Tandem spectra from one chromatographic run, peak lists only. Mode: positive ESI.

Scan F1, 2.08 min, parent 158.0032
54.9093 6
71.8801 6
72.9106 6
78.9671 6
78.9973 11
97.0075 12
102.1017 6
106.9921 21
112.0790 6
125.0026 18
138.1423 6
158.0028 100

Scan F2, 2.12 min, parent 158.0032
56.9871 5
69.9410 6
72.9574 5
80.9705 6
81.0140 6
97.0078 12
98.0145 7
106.9920 23
122.8445 6
125.0028 8
158.0028 100

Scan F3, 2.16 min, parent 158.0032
78.9972 9
81.9706 7
88.9546 6
97.0074 14
106.9920 35
125.0026 11
132.9428 7
146.0472 7
150.0347 7
158.0027 100

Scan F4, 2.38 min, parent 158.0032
53.9388 6
62.0308 7
78.9973 7
84.8811 6
86.9074 6
96.9723 7
97.0078 9
100.9020 6
106.9921 31
113.9752 6
125.0026 12
158.0028 100

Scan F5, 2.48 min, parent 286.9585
65.0010 6
66.8907 6
80.9292 6
82.0418 6
98.9844 7
124.9997 33
126.8432 7
142.9457 6
153.0925 6
160.9763 22
162.9738 8
186.9920 17
193.8834 6
195.0875 10
201.8655 5
205.0565 47
205.9104 6
222.9684 59
224.9656 100
242.0493 7
249.8956 6
257.7679 7
274.2637 10
284.0659 19
286.9574 10

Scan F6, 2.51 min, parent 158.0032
50.0692 6
53.0621 6
72.0477 8
78.9971 8
79.8972 5
81.1063 6
85.0425 6
97.0078 12
106.9919 20
125.0025 11
143.8195 9
149.0309 5
149.0350 6
158.0028 100

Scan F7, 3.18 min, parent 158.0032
54.0803 7
74.8977 6
75.0984 6
78.9968 11
86.9293 8
94.1322 6
97.0077 15
106.9919 24
118.1064 8
125.0026 14
158.0027 100

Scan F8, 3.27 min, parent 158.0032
60.0213 6
69.0130 7
78.8784 7
78.9972 9
97.0077 10
102.1022 8
106.9922 22
125.0024 16
125.8448 10
145.9486 6
146.1756 6
152.8238 6
158.0029 100

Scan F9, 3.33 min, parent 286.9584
98.9842 7
102.9357 6
105.8462 7
111.1010 6
114.9184 5
125.0000 22
129.8805 6
160.9768 12
161.9861 6
162.9738 11
186.9926 15
195.0869 7
199.9302 6
204.9649 7
205.0503 40
205.1361 8
206.2098 6
210.9359 6
217.7917 5
222.9688 41
224.9660 100
230.2603 6
249.8885 7
274.2543 8
284.0666 23
286.9593 9

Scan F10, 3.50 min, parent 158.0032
55.9585 6
61.9606 5
70.0964 6
78.9970 7
89.0646 7
97.0077 12
106.9920 21
117.0579 6
125.0026 13
130.9094 7
136.1254 7
158.0028 100

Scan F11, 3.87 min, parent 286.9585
79.9195 7
87.9994 7
103.0063 6
125.0000 24
125.8814 7
130.9675 7
140.8191 7
143.1394 6
148.0681 6
160.9763 25
162.9733 10
175.7877 6
186.9924 14
188.9895 12
195.0874 17
196.8189 7
204.9637 9
205.0499 49
205.1354 8
222.2188 8
222.9684 54
223.2443 6
224.9655 100
249.8811 10
274.2461 9
278.9221 6
284.0663 22
286.9580 19

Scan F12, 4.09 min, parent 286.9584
71.0169 8
83.0925 5
91.0197 6
98.9845 11
125.0001 21
137.0514 5
160.9768 21
162.9731 11
172.9345 6
175.9975 6
185.1608 5
186.9928 13
195.0889 12
197.1549 7
205.0538 44
205.1391 8
216.1812 6
222.9689 49
224.9661 100
232.1593 6
249.8614 6
249.8848 8
255.2491 6
270.1059 7
274.2294 7
274.2494 6
284.0663 26
286.9586 20

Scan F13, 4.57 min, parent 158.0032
58.9280 6
60.0362 8
66.0235 6
67.8853 6
69.8791 7
70.0103 7
100.9232 6
101.9551 6
104.9632 6
106.9922 21
124.9038 7
125.0025 13
147.9850 6
151.1351 6
154.9016 7
158.0028 100

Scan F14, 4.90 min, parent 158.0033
62.9607 6
64.8905 5
73.0970 6
97.0075 14
97.8923 6
102.0114 6
106.9919 25
118.1023 9
125.8467 7
158.0027 100

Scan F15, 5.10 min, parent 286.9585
69.0696 4
75.0123 5
98.9842 9
125.0000 14
125.8539 5
126.8904 4
132.0059 4
141.1568 5
148.0374 5
160.9764 16
162.8007 5
167.8009 6
178.9808 6
185.0297 5
186.9923 9
188.9899 8
193.8305 5
195.0869 6
202.0370 5
205.0488 38
222.9687 36
223.2314 5
224.9657 100
231.1627 6
254.9962 5
273.8044 6
284.0664 18
286.9581 12

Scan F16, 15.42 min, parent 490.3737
138.0208 7
143.8806 7
187.7963 6
205.0353 36
205.0523 7
205.1199 7
229.1692 6
230.0225 7
231.7908 7
249.8786 9
258.7499 9
263.7304 5
274.2429 9
277.0609 6
284.0663 20
302.3521 8
348.3944 6
363.0301 6
367.0736 6
389.4155 20
391.2837 32
418.4800 10
448.7144 9
455.7791 6
466.8451 6
472.4257 9
488.2454 6
490.3732 100

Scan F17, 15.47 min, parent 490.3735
142.9110 6
159.8206 6
204.9480 8
205.0332 52
205.1190 10
212.9087 6
255.2486 6
258.7780 11
284.0670 22
305.0581 7
316.9229 6
334.9896 12
383.3418 6
389.4456 13
413.7957 7
418.0480 7
418.4515 8
425.8947 7
452.7007 6
472.3892 14
483.6593 7
490.3720 100

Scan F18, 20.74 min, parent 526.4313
157.9225 5
162.8472 4
176.9889 4
204.9543 4
205.0293 7
205.0385 27
205.1245 5
212.1248 5
258.7975 5
274.2285 4
284.0662 17
299.2812 5
302.3422 8
304.9855 4
327.2009 100
329.6579 8
338.8839 5
389.3908 8
389.4331 9
391.2838 24
418.4637 4
419.8390 4
448.7026 5
465.4549 4
472.4075 6
487.7817 5
506.1661 4

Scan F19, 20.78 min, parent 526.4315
144.9645 4
181.8492 5
201.8208 5
205.0293 10
205.0390 32
205.0609 6
205.1428 5
249.8674 7
274.2319 8
284.0675 20
327.2018 100
335.0045 7
349.8848 5
389.3666 6
389.4156 8
389.4229 8
391.2843 28
472.4070 7
500.3273 5

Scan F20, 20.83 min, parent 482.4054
120.9626 4
125.0650 5
198.9445 4
205.0365 31
205.0539 6
205.1225 5
209.9495 5
283.1748 100
284.0670 19
289.7663 5
302.3274 6
350.3098 6
373.2454 6
389.4222 14
391.2829 19
412.1682 5
418.4450 6
436.6621 6
465.3731 5
472.3901 6

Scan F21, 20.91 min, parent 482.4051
150.9905 5
154.1525 5
204.9503 7
205.0267 10
205.0357 36
205.0521 7
205.1207 6
226.0978 5
228.1734 6
247.8602 4
258.7241 6
274.2224 7
280.9552 5
283.1749 100
284.0668 20
302.3307 6
329.6704 7
331.9326 5
334.9935 4
373.2498 6
380.4552 5
389.4211 12
402.1242 5
472.3931 6

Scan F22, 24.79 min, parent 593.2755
204.9432 4
205.0298 20
284.0670 9
389.3700 6
389.4083 5
391.2834 14
472.4004 4
533.2534 100
593.2744 97

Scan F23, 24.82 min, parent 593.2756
205.0265 15
284.0662 9
389.4019 5
391.2830 6
472.3930 4
533.2534 100
593.2743 93

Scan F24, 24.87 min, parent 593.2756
205.0165 5
205.0291 18
284.0662 10
329.6684 5
389.3778 4
391.2836 12
418.4613 6
533.2535 100
537.4913 4
593.2744 89

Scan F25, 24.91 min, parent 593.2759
172.9888 4
174.0839 4
204.0277 4
205.0224 34
205.1070 6
216.7483 5
220.1754 4
223.2356 5
258.2905 5
258.7153 6
274.2361 7
283.2013 5
284.0662 18
302.3452 7
335.0086 6
373.2674 6
389.3790 5
389.4069 10
391.2841 16
416.4330 4
422.2321 5
455.2048 4
461.9419 4
472.4151 5
474.9946 4
533.2538 100
556.5872 4
593.2750 94

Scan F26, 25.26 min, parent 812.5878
249.8772 7
274.2392 8
284.0657 25
302.3508 7
305.0232 7
315.1577 6
343.0153 6
357.7400 6
359.4299 6
359.4421 6
368.8985 6
373.2743 8
382.0308 6
389.4571 14
391.2845 27
408.0641 6
410.1159 7
445.0791 7
448.6901 7
537.5068 8
646.1069 16
726.5496 8
726.6035 7
740.0328 8
762.7771 6
788.3419 7
812.5858 100

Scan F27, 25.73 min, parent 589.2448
191.8721 5
203.7993 5
203.8814 6
204.9445 10
204.9860 6
205.0301 46
205.1155 7
222.8323 5
222.9156 6
257.0004 5
277.1579 6
284.0669 22
288.2690 6
305.7215 5
329.7041 6
329.7160 5
373.2756 11
389.3759 11
389.4050 10
391.2827 15
418.4808 9
448.7605 9
472.4235 10
485.2322 6
513.2273 44
529.2227 30
545.2534 41
589.2431 100

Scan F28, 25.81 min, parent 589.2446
168.1991 4
180.8882 5
189.0186 6
190.0766 5
204.9423 6
205.0277 36
205.1129 6
284.0670 15
302.3424 7
335.0042 6
335.0333 5
340.2652 5
381.1597 4
389.4474 8
391.2847 14
418.4663 7
472.4061 8
513.2272 47
529.2219 25
545.2524 52
589.2434 100

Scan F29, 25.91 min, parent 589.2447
173.9045 7
201.2066 6
204.9401 9
205.0068 8
205.0259 43
249.8719 9
260.2618 7
274.2366 8
284.0665 19
302.3466 7
315.0050 7
318.7767 6
332.9275 6
335.0095 6
373.2646 9
389.3781 9
391.2827 21
418.4724 10
446.0581 7
448.7515 9
472.4137 10
498.2077 7
513.2262 40
514.9502 6
529.2219 29
545.2524 48
567.5814 7
589.2432 100

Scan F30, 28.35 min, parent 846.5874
223.1544 4
257.1998 5
274.2185 6
284.0667 17
293.3528 4
329.6645 5
358.0613 4
373.2392 8
389.4239 11
389.4798 6
391.2851 8
391.7494 4
399.9974 4
418.4414 8
472.3802 8
491.7359 4
511.3669 4
537.4668 8
616.9944 5
640.5630 5
645.0272 6
646.0552 11
704.5071 5
728.8493 5
732.5649 5
840.9568 7
846.5857 100

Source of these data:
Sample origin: Chrysotila carterae
Instrument: LTQ Orbitrap
Strain: CCAP 961-8
Extract: ethyl acetate
Material: microalgal culture extract
Data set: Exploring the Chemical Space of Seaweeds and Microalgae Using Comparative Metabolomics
